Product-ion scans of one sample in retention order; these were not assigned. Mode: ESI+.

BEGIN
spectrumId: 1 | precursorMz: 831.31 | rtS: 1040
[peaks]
m/z:510.065 | rel:46
m/z:517.286 | rel:35
m/z:534.987 | rel:97
m/z:563.039 | rel:54
m/z:588.976 | rel:51
m/z:629.011 | rel:63
m/z:652.996 | rel:52
m/z:681.143 | rel:35
m/z:698.935 | rel:24
m/z:721.192 | rel:24
m/z:739.100 | rel:36
m/z:785.147 | rel:63
m/z:803.034 | rel:100
m/z:813.188 | rel:74
END

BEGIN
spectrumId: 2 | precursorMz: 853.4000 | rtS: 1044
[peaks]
m/z:518.119 | rel:9
m/z:560.181 | rel:16
m/z:575.142 | rel:8
m/z:678.209 | rel:7
m/z:695.245 | rel:9
m/z:696.239 | rel:48
m/z:697.212 | rel:12
m/z:740.149 | rel:47
m/z:741.146 | rel:17
m/z:759.253 | rel:7
m/z:761.211 | rel:100
m/z:762.222 | rel:29
m/z:825.280 | rel:9
m/z:835.240 | rel:13
END

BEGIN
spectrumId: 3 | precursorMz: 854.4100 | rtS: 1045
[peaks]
m/z:560.050 | rel:9
m/z:575.098 | rel:5
m/z:696.165 | rel:4
m/z:697.301 | rel:5
m/z:733.456 | rel:3
m/z:740.173 | rel:9
m/z:741.174 | rel:11
m/z:742.209 | rel:5
m/z:759.211 | rel:4
m/z:761.262 | rel:100
m/z:762.236 | rel:33
m/z:835.385 | rel:7
m/z:836.396 | rel:3
END

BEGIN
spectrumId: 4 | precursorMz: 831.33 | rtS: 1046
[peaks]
m/z:510.075 | rel:29
m/z:517.157 | rel:100
m/z:535.007 | rel:43
m/z:536.663 | rel:33
m/z:562.813 | rel:42
m/z:601.195 | rel:32
m/z:615.129 | rel:34
m/z:655.455 | rel:18
m/z:680.914 | rel:49
m/z:725.039 | rel:21
m/z:773.026 | rel:20
m/z:785.172 | rel:33
m/z:812.867 | rel:47
m/z:813.532 | rel:60
END

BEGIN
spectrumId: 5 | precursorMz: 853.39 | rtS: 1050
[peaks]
m/z:462.014 | rel:9
m/z:517.997 | rel:10
m/z:560.075 | rel:15
m/z:575.107 | rel:13
m/z:667.182 | rel:8
m/z:678.073 | rel:7
m/z:695.158 | rel:9
m/z:696.188 | rel:46
m/z:697.211 | rel:23
m/z:740.128 | rel:53
m/z:741.086 | rel:32
m/z:761.205 | rel:100
m/z:762.144 | rel:27
m/z:835.130 | rel:11
END

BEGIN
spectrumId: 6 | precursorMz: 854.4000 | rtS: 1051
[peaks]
m/z:560.079 | rel:5
m/z:561.030 | rel:5
m/z:586.173 | rel:5
m/z:696.091 | rel:7
m/z:697.329 | rel:14
m/z:698.184 | rel:10
m/z:740.171 | rel:23
m/z:741.111 | rel:14
m/z:742.181 | rel:12
m/z:761.273 | rel:100
m/z:762.190 | rel:44
m/z:763.333 | rel:15
m/z:835.453 | rel:6
m/z:852.608 | rel:9
END

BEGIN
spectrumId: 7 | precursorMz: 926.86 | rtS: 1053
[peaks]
m/z:354.780 | rel:12
m/z:372.756 | rel:10
m/z:383.317 | rel:13
m/z:428.788 | rel:16
m/z:429.908 | rel:27
m/z:430.724 | rel:49
m/z:504.787 | rel:22
m/z:592.537 | rel:10
m/z:646.909 | rel:11
m/z:648.044 | rel:10
m/z:668.014 | rel:13
m/z:890.313 | rel:100
m/z:908.969 | rel:12
m/z:925.302 | rel:37
END

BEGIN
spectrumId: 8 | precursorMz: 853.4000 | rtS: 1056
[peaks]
m/z:518.129 | rel:13
m/z:559.932 | rel:13
m/z:561.011 | rel:7
m/z:575.065 | rel:11
m/z:582.032 | rel:6
m/z:696.197 | rel:38
m/z:697.170 | rel:22
m/z:740.048 | rel:34
m/z:741.190 | rel:12
m/z:759.314 | rel:6
m/z:761.179 | rel:100
m/z:762.173 | rel:19
m/z:825.137 | rel:6
m/z:834.998 | rel:6
END

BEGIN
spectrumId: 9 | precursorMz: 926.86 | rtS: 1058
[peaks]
m/z:321.278 | rel:67
m/z:354.877 | rel:48
m/z:355.739 | rel:34
m/z:371.727 | rel:32
m/z:372.392 | rel:24
m/z:428.693 | rel:96
m/z:429.985 | rel:55
m/z:430.748 | rel:55
m/z:432.382 | rel:30
m/z:668.178 | rel:29
m/z:748.224 | rel:24
m/z:857.052 | rel:27
m/z:869.373 | rel:41
m/z:890.409 | rel:100
END

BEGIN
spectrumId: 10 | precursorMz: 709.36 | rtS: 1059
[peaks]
m/z:376.673 | rel:5
m/z:446.762 | rel:5
m/z:536.612 | rel:4
m/z:552.003 | rel:100
m/z:553.182 | rel:25
m/z:595.973 | rel:78
m/z:596.920 | rel:36
m/z:624.096 | rel:8
m/z:644.957 | rel:5
m/z:651.000 | rel:28
m/z:664.045 | rel:5
m/z:672.948 | rel:7
END

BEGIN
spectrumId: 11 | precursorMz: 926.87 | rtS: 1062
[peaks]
m/z:268.772 | rel:18
m/z:298.849 | rel:19
m/z:355.125 | rel:58
m/z:356.675 | rel:26
m/z:360.128 | rel:25
m/z:372.230 | rel:18
m/z:428.848 | rel:98
m/z:429.889 | rel:55
m/z:430.758 | rel:100
m/z:503.321 | rel:26
m/z:586.080 | rel:21
m/z:889.617 | rel:40
m/z:890.526 | rel:90
m/z:899.511 | rel:19
END

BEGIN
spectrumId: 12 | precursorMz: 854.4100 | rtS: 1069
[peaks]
m/z:560.049 | rel:14
m/z:575.070 | rel:8
m/z:678.097 | rel:4
m/z:696.276 | rel:9
m/z:697.245 | rel:7
m/z:698.303 | rel:5
m/z:740.188 | rel:10
m/z:741.237 | rel:6
m/z:742.202 | rel:7
m/z:759.238 | rel:5
m/z:761.243 | rel:100
m/z:762.223 | rel:44
m/z:825.232 | rel:5
m/z:835.197 | rel:7
END

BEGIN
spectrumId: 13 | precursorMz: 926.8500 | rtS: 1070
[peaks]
m/z:268.280 | rel:14
m/z:323.377 | rel:17
m/z:355.967 | rel:12
m/z:358.105 | rel:15
m/z:429.701 | rel:20
m/z:430.773 | rel:100
m/z:462.301 | rel:12
m/z:595.019 | rel:13
m/z:732.455 | rel:12
m/z:751.383 | rel:10
m/z:791.350 | rel:19
m/z:890.456 | rel:81
m/z:893.273 | rel:12
m/z:925.323 | rel:12
END

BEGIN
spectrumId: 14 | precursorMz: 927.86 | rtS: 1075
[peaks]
m/z:356.071 | rel:13
m/z:428.677 | rel:100
m/z:429.703 | rel:53
m/z:430.945 | rel:16
m/z:686.721 | rel:16
m/z:733.048 | rel:17
m/z:745.474 | rel:14
m/z:792.489 | rel:44
m/z:811.436 | rel:17
m/z:859.259 | rel:45
m/z:880.729 | rel:17
m/z:891.409 | rel:37
m/z:909.370 | rel:13
m/z:925.980 | rel:20
END

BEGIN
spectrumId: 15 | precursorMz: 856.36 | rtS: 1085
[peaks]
m/z:562.124 | rel:7
m/z:699.257 | rel:5
m/z:742.256 | rel:12
m/z:743.208 | rel:5
m/z:762.336 | rel:11
m/z:763.242 | rel:100
m/z:764.232 | rel:32
m/z:827.279 | rel:4
END

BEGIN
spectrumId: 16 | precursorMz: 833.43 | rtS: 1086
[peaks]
m/z:363.178 | rel:13
m/z:534.985 | rel:16
m/z:536.084 | rel:38
m/z:562.881 | rel:28
m/z:564.025 | rel:30
m/z:571.043 | rel:12
m/z:655.079 | rel:21
m/z:682.114 | rel:12
m/z:722.985 | rel:23
m/z:725.850 | rel:12
m/z:804.163 | rel:39
m/z:805.233 | rel:20
m/z:814.245 | rel:100
m/z:815.287 | rel:28
END

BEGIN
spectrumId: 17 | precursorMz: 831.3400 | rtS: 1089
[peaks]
m/z:510.027 | rel:56
m/z:534.952 | rel:21
m/z:562.382 | rel:11
m/z:617.227 | rel:15
m/z:628.974 | rel:16
m/z:634.936 | rel:11
m/z:652.987 | rel:33
m/z:681.144 | rel:10
m/z:707.171 | rel:10
m/z:724.938 | rel:15
m/z:738.815 | rel:11
m/z:785.140 | rel:15
m/z:802.793 | rel:52
m/z:813.194 | rel:100
END

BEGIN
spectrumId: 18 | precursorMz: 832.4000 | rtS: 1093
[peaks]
m/z:509.958 | rel:49
m/z:543.135 | rel:28
m/z:562.869 | rel:33
m/z:578.031 | rel:30
m/z:653.251 | rel:57
m/z:657.290 | rel:27
m/z:680.861 | rel:44
m/z:706.990 | rel:27
m/z:708.693 | rel:33
m/z:723.987 | rel:36
m/z:731.776 | rel:34
m/z:740.081 | rel:40
m/z:803.114 | rel:100
m/z:813.187 | rel:48
END

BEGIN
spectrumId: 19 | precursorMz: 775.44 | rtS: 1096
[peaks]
m/z:476.061 | rel:5
m/z:480.926 | rel:4
m/z:517.667 | rel:3
m/z:525.329 | rel:3
m/z:576.243 | rel:3
m/z:586.136 | rel:9
m/z:586.954 | rel:4
m/z:618.056 | rel:65
m/z:619.221 | rel:42
m/z:626.865 | rel:4
m/z:638.061 | rel:15
m/z:662.015 | rel:100
m/z:663.046 | rel:65
m/z:729.133 | rel:4
END

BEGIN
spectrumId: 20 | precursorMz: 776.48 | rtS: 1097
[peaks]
m/z:528.884 | rel:14
m/z:532.132 | rel:10
m/z:575.139 | rel:19
m/z:586.958 | rel:34
m/z:601.282 | rel:15
m/z:617.698 | rel:17
m/z:620.038 | rel:27
m/z:637.813 | rel:10
m/z:661.947 | rel:17
m/z:662.980 | rel:56
m/z:664.029 | rel:100
m/z:708.642 | rel:12
m/z:718.176 | rel:27
m/z:758.272 | rel:9
END

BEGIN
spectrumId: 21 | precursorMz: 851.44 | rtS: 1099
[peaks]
m/z:400.084 | rel:21
m/z:502.020 | rel:33
m/z:558.184 | rel:43
m/z:623.982 | rel:40
m/z:651.547 | rel:30
m/z:715.387 | rel:23
m/z:722.380 | rel:35
m/z:738.871 | rel:29
m/z:757.027 | rel:30
m/z:759.229 | rel:72
m/z:760.106 | rel:45
m/z:779.377 | rel:100
m/z:782.804 | rel:62
m/z:833.341 | rel:34
END

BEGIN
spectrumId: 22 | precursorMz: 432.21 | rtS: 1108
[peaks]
m/z:145.106 | rel:25
m/z:200.985 | rel:15
m/z:225.825 | rel:16
m/z:251.080 | rel:24
m/z:263.068 | rel:23
m/z:269.736 | rel:17
m/z:321.842 | rel:48
m/z:325.057 | rel:22
m/z:340.059 | rel:19
m/z:381.243 | rel:15
m/z:399.107 | rel:32
m/z:414.014 | rel:100
m/z:416.041 | rel:25
m/z:417.208 | rel:48
END

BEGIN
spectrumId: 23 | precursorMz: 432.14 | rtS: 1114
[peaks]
m/z:182.941 | rel:23
m/z:195.139 | rel:26
m/z:211.123 | rel:33
m/z:228.131 | rel:24
m/z:238.964 | rel:36
m/z:239.979 | rel:46
m/z:296.945 | rel:47
m/z:305.317 | rel:26
m/z:321.900 | rel:79
m/z:325.281 | rel:37
m/z:329.151 | rel:38
m/z:340.061 | rel:51
m/z:399.117 | rel:47
m/z:413.885 | rel:100
END

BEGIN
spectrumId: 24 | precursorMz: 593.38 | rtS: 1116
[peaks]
m/z:533.238 | rel:100
m/z:534.229 | rel:13
m/z:561.170 | rel:4
m/z:565.219 | rel:3
m/z:575.170 | rel:3
END

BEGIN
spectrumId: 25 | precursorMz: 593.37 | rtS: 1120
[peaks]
m/z:515.002 | rel:2
m/z:533.196 | rel:100
m/z:534.163 | rel:20
m/z:575.161 | rel:5
END

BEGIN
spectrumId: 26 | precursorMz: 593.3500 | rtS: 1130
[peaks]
m/z:322.371 | rel:5
m/z:327.148 | rel:5
m/z:411.946 | rel:5
m/z:492.532 | rel:3
m/z:515.271 | rel:7
m/z:516.937 | rel:8
m/z:533.172 | rel:100
m/z:534.115 | rel:62
m/z:536.297 | rel:10
m/z:547.129 | rel:5
m/z:550.367 | rel:8
m/z:561.766 | rel:5
m/z:564.267 | rel:16
m/z:565.132 | rel:7
END

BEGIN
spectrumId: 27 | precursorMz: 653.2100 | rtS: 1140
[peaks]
m/z:520.161 | rel:100
m/z:521.153 | rel:12
m/z:534.210 | rel:2
m/z:578.012 | rel:11
m/z:579.745 | rel:4
m/z:593.059 | rel:11
m/z:593.975 | rel:9
m/z:620.961 | rel:49
m/z:622.025 | rel:5
m/z:637.986 | rel:3
END

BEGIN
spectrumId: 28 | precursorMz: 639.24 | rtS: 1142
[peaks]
m/z:479.062 | rel:2
m/z:521.114 | rel:12
m/z:547.121 | rel:3
m/z:551.154 | rel:3
m/z:565.066 | rel:46
m/z:579.125 | rel:11
m/z:579.988 | rel:59
m/z:606.388 | rel:3
m/z:607.081 | rel:100
END

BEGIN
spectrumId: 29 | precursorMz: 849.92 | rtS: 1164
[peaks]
m/z:358.129 | rel:100
m/z:529.191 | rel:37
m/z:745.028 | rel:27
END

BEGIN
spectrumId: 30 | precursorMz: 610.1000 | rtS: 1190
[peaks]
m/z:261.115 | rel:2
m/z:284.802 | rel:4
m/z:298.300 | rel:3
m/z:309.270 | rel:3
m/z:354.799 | rel:100
m/z:395.403 | rel:2
END

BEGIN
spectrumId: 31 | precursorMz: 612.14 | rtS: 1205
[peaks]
m/z:220.913 | rel:5
m/z:261.805 | rel:6
m/z:263.221 | rel:11
m/z:285.712 | rel:11
m/z:295.742 | rel:5
m/z:299.168 | rel:17
m/z:307.880 | rel:30
m/z:309.787 | rel:22
m/z:324.978 | rel:6
m/z:354.790 | rel:51
m/z:355.811 | rel:22
m/z:356.837 | rel:100
m/z:390.464 | rel:5
m/z:595.310 | rel:8
END

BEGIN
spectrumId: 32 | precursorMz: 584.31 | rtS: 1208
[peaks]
m/z:220.761 | rel:38
m/z:294.714 | rel:18
m/z:297.779 | rel:14
m/z:298.837 | rel:15
m/z:352.016 | rel:53
m/z:364.738 | rel:17
m/z:408.291 | rel:16
m/z:491.247 | rel:100
m/z:492.014 | rel:55
m/z:504.093 | rel:70
m/z:505.138 | rel:19
m/z:538.135 | rel:14
m/z:565.080 | rel:51
m/z:567.015 | rel:15
END

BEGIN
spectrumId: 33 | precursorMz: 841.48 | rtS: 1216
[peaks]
m/z:472.008 | rel:6
m/z:473.091 | rel:11
m/z:492.297 | rel:8
m/z:514.669 | rel:5
m/z:555.026 | rel:5
m/z:578.912 | rel:8
m/z:586.158 | rel:14
m/z:611.084 | rel:14
m/z:640.250 | rel:7
m/z:651.306 | rel:7
m/z:684.100 | rel:16
m/z:685.151 | rel:29
m/z:728.073 | rel:100
m/z:729.068 | rel:35
END

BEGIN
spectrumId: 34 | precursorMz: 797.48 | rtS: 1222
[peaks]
m/z:342.169 | rel:25
m/z:726.232 | rel:77
m/z:727.061 | rel:100
m/z:753.020 | rel:49
m/z:754.170 | rel:91
END

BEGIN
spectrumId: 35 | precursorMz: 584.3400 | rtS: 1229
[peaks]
m/z:235.186 | rel:31
m/z:260.865 | rel:20
m/z:352.052 | rel:54
m/z:365.298 | rel:32
m/z:372.190 | rel:31
m/z:438.764 | rel:36
m/z:457.032 | rel:34
m/z:489.982 | rel:27
m/z:491.012 | rel:100
m/z:492.359 | rel:20
m/z:503.466 | rel:21
m/z:504.136 | rel:64
m/z:551.048 | rel:23
m/z:565.856 | rel:67
END

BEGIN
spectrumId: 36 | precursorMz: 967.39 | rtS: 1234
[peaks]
m/z:332.894 | rel:16
m/z:336.848 | rel:14
m/z:414.820 | rel:16
m/z:464.063 | rel:15
m/z:535.109 | rel:33
m/z:732.601 | rel:21
m/z:761.224 | rel:45
m/z:769.169 | rel:16
m/z:809.047 | rel:13
m/z:860.776 | rel:17
m/z:921.506 | rel:14
m/z:939.129 | rel:16
m/z:940.134 | rel:22
m/z:949.305 | rel:100
END

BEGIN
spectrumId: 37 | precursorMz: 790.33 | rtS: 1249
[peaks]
m/z:473.032 | rel:3
m/z:474.836 | rel:5
m/z:497.127 | rel:18
m/z:506.205 | rel:5
m/z:534.733 | rel:3
m/z:550.785 | rel:4
m/z:578.877 | rel:3
m/z:593.817 | rel:5
m/z:639.134 | rel:3
m/z:745.397 | rel:2
m/z:772.175 | rel:2
m/z:790.335 | rel:100
END

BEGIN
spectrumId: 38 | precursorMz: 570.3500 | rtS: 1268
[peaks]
m/z:291.967 | rel:3
m/z:296.058 | rel:4
m/z:305.119 | rel:3
m/z:359.204 | rel:4
m/z:376.882 | rel:3
m/z:386.121 | rel:2
m/z:399.003 | rel:3
m/z:415.708 | rel:3
m/z:476.053 | rel:25
m/z:477.110 | rel:100
m/z:478.033 | rel:22
m/z:534.226 | rel:2
m/z:551.211 | rel:9
m/z:554.172 | rel:6
END

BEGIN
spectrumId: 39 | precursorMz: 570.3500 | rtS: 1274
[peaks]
m/z:212.833 | rel:5
m/z:225.928 | rel:4
m/z:352.794 | rel:3
m/z:369.846 | rel:3
m/z:402.179 | rel:4
m/z:415.319 | rel:4
m/z:418.231 | rel:4
m/z:459.693 | rel:3
m/z:476.124 | rel:21
m/z:477.095 | rel:100
m/z:478.132 | rel:20
m/z:507.889 | rel:4
m/z:552.098 | rel:4
m/z:554.841 | rel:3
END

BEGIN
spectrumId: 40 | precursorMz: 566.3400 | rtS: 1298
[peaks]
m/z:261.111 | rel:18
m/z:263.116 | rel:13
m/z:271.020 | rel:14
m/z:278.090 | rel:18
m/z:312.964 | rel:11
m/z:359.857 | rel:23
m/z:397.011 | rel:11
m/z:411.208 | rel:13
m/z:441.959 | rel:11
m/z:455.925 | rel:70
m/z:474.083 | rel:54
m/z:490.515 | rel:11
m/z:533.089 | rel:20
m/z:548.150 | rel:100
END

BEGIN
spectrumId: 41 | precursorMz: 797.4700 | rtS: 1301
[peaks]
m/z:519.184 | rel:100
m/z:520.086 | rel:5
m/z:521.117 | rel:35
END

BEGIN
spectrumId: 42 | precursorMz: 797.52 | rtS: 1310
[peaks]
m/z:519.254 | rel:100
m/z:520.251 | rel:4
END

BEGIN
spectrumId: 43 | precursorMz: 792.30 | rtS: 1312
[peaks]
m/z:552.816 | rel:100
m/z:613.375 | rel:33
END

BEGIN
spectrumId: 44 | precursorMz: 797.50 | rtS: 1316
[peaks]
m/z:519.139 | rel:100
m/z:520.142 | rel:5
END

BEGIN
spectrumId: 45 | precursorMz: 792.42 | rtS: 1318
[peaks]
m/z:497.336 | rel:92
m/z:604.929 | rel:84
m/z:632.847 | rel:100
m/z:656.616 | rel:87
m/z:733.954 | rel:94
END

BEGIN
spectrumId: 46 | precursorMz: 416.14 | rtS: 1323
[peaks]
m/z:146.924 | rel:35
m/z:169.171 | rel:24
m/z:208.927 | rel:28
m/z:253.802 | rel:23
m/z:267.044 | rel:27
m/z:267.848 | rel:27
m/z:269.145 | rel:19
m/z:277.115 | rel:26
m/z:279.839 | rel:26
m/z:307.092 | rel:23
m/z:320.095 | rel:22
m/z:323.961 | rel:100
m/z:336.088 | rel:17
m/z:401.165 | rel:69
END

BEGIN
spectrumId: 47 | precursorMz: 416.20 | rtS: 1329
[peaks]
m/z:169.220 | rel:16
m/z:211.126 | rel:18
m/z:223.058 | rel:22
m/z:226.083 | rel:27
m/z:226.985 | rel:25
m/z:242.026 | rel:17
m/z:265.958 | rel:19
m/z:281.011 | rel:19
m/z:291.045 | rel:16
m/z:309.014 | rel:21
m/z:323.927 | rel:100
m/z:336.177 | rel:17
m/z:359.204 | rel:16
m/z:400.999 | rel:47
END

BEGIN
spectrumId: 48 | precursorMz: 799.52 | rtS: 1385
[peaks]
m/z:519.242 | rel:34
m/z:521.159 | rel:100
m/z:522.119 | rel:5
END

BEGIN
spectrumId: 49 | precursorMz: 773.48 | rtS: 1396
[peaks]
m/z:497.230 | rel:100
m/z:517.236 | rel:23
END

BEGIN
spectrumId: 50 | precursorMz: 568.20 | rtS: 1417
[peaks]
m/z:189.950 | rel:16
m/z:192.992 | rel:13
m/z:195.169 | rel:18
m/z:244.927 | rel:19
m/z:301.895 | rel:14
m/z:328.695 | rel:40
m/z:359.969 | rel:13
m/z:361.200 | rel:25
m/z:382.994 | rel:16
m/z:412.831 | rel:15
m/z:476.084 | rel:100
m/z:481.792 | rel:14
m/z:487.897 | rel:20
m/z:539.294 | rel:15
END

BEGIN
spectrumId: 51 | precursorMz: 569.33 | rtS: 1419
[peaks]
m/z:222.773 | rel:41
m/z:336.177 | rel:32
m/z:345.775 | rel:29
m/z:348.897 | rel:37
m/z:365.222 | rel:47
m/z:413.395 | rel:63
m/z:431.152 | rel:31
m/z:441.040 | rel:29
m/z:462.377 | rel:25
m/z:463.010 | rel:44
m/z:475.435 | rel:25
m/z:476.184 | rel:100
m/z:477.151 | rel:73
m/z:553.191 | rel:47
END

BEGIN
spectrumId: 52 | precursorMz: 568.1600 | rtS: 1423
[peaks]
m/z:201.980 | rel:21
m/z:208.920 | rel:21
m/z:267.091 | rel:12
m/z:277.219 | rel:10
m/z:335.942 | rel:11
m/z:345.166 | rel:10
m/z:392.721 | rel:11
m/z:397.795 | rel:17
m/z:413.211 | rel:28
m/z:441.147 | rel:11
m/z:476.037 | rel:100
m/z:488.099 | rel:36
m/z:488.853 | rel:10
m/z:550.944 | rel:25
END

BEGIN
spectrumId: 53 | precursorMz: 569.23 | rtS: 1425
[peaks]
m/z:265.771 | rel:19
m/z:306.800 | rel:15
m/z:357.105 | rel:14
m/z:365.214 | rel:11
m/z:414.120 | rel:15
m/z:422.268 | rel:12
m/z:431.132 | rel:15
m/z:441.191 | rel:16
m/z:447.032 | rel:12
m/z:462.122 | rel:12
m/z:469.065 | rel:26
m/z:476.062 | rel:100
m/z:476.992 | rel:13
m/z:488.133 | rel:31
END

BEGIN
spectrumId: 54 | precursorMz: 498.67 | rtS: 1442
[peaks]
m/z:292.181 | rel:3
m/z:293.927 | rel:3
m/z:362.447 | rel:43
m/z:430.513 | rel:100
END

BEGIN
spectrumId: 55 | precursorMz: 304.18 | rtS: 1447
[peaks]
m/z:212.086 | rel:100
m/z:213.136 | rel:6
END

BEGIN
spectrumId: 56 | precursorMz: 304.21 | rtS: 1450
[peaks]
m/z:91.042 | rel:29
m/z:212.084 | rel:100
END

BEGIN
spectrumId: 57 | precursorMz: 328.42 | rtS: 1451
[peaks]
m/z:305.242 | rel:5
m/z:326.671 | rel:12
m/z:328.420 | rel:100
END

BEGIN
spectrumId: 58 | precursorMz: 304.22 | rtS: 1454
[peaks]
m/z:91.001 | rel:20
m/z:212.078 | rel:100
END

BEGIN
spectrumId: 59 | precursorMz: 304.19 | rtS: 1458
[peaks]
m/z:90.956 | rel:18
m/z:91.920 | rel:5
m/z:210.750 | rel:4
m/z:212.051 | rel:100
END

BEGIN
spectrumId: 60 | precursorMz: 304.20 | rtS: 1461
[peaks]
m/z:90.641 | rel:19
m/z:212.091 | rel:100
m/z:213.334 | rel:19
m/z:223.256 | rel:6
END

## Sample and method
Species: Microcystis aeruginosa
MS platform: LCQ Classic
Study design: Metabolic profiles of Microcystis aeruginosa strains that produce or do not produce microcystin were compared. Runs are labelled MT, NT and WT with three replicates each, measured in duplicate injections.
Data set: Microcystis aeruginosa
Repository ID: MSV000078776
